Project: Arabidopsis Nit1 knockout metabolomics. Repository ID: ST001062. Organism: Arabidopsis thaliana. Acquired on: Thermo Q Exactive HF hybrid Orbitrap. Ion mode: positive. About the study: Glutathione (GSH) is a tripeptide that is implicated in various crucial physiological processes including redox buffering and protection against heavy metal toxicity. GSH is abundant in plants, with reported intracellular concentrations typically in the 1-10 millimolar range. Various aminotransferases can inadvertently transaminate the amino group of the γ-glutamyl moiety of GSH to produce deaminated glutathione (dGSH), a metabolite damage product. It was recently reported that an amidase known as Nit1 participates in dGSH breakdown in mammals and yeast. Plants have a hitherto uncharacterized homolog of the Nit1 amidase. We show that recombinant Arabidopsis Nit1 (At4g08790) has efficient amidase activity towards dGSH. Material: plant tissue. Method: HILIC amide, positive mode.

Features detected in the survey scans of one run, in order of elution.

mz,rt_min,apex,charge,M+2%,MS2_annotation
138.055,9.83,1.3e7,1,-,C7H8NO2+
291.130,9.86,2.0e7,1,2,Argininosuccinic acid; C10H18N4O6 [M+H]+
146.064,9.89,8.8e6,-,-,C6H12NOS+
264.091,9.90,1.4e7,-,-,
130.050,9.90,1.2e7,1,-,
485.162,9.92,1.7e7,1,5,C17H29N2O14+
389.096,9.92,9.8e6,1,3,C11H22N2O11P+
263.088,9.98,1.4e8,-,-,C9H15N2O7+
130.050,9.98,9.2e6,-,-,
405.010,9.99,1.1e7,1,3,
147.077,9.99,1.1e7,-,-,
304.151,10.00,3.2e8,1,2,
151.035,10.02,1.2e8,1,15,
110.009,10.02,5.5e7,1,16,
128.019,10.02,3.8e7,1,16,
265.016,10.02,2.1e7,1,25,
152.036,10.02,1.3e7,1,8,
242.000,10.02,1.0e7,1,26,
169.046,10.02,9.1e6,-,-,
160.181,10.03,1.2e7,1,-,C8H22N3+
146.165,10.06,2.5e8,-,-,spermidine; C7H19N3 [M+H]+
146.165,10.09,2.8e8,1,-,spermidine; C7H19N3 [M+H]+
129.139,10.09,1.8e7,1,-,C7H17N2+
175.119,10.10,1.5e7,1,-,
613.160,10.10,1.4e7,1,11,
304.151,10.10,1.3e7,1,2,
307.084,10.11,1.6e7,2,-,
146.165,10.18,1.4e8,-,-,
146.064,10.29,8.9e6,-,-,C6H12NOS+
84.960,10.31,9.0e6,1,-,
146.165,10.32,2.3e8,-,-,
125.986,10.32,2.3e7,1,1,
167.013,10.33,1.5e7,1,-,
146.064,10.42,9.1e6,-,-,C6H12NOS+
146.165,10.46,1.5e8,-,-,
146.064,10.52,9.5e6,-,-,C6H12NOS+
146.064,10.72,8.6e6,-,-,C6H12NOS+
146.064,10.79,9.1e6,-,-,C6H12NOS+
146.064,10.90,8.8e6,-,-,C6H12NOS+
146.165,10.98,5.9e7,-,-,spermidine; C7H19N3 [M+H]+
146.064,11.12,8.8e6,-,-,C6H12NOS+
146.064,11.22,9.4e6,-,-,C6H12NOS+
146.064,11.38,9.1e6,-,-,C6H12NOS+
146.165,11.50,2.2e7,-,-,spermidine; C7H19N3 [M+H]+
146.064,11.51,9.4e6,-,-,C6H12NOS+
231.116,11.54,1.4e7,-,-,
214.090,11.55,1.4e8,1,5,
146.165,11.55,1.8e7,-,-,spermidine; C7H19N3 [M+H]+
146.064,11.68,8.8e6,-,-,C6H12NOS+
146.165,12.47,1.2e7,-,-,spermidine; C7H19N3 [M+H]+
100.076,13.66,8.7e6,1,-,
100.076,14.33,9.6e6,-,-,
100.076,14.50,9.7e6,-,-,
100.076,14.78,9.7e6,-,-,
100.076,14.92,9.3e6,1,-,
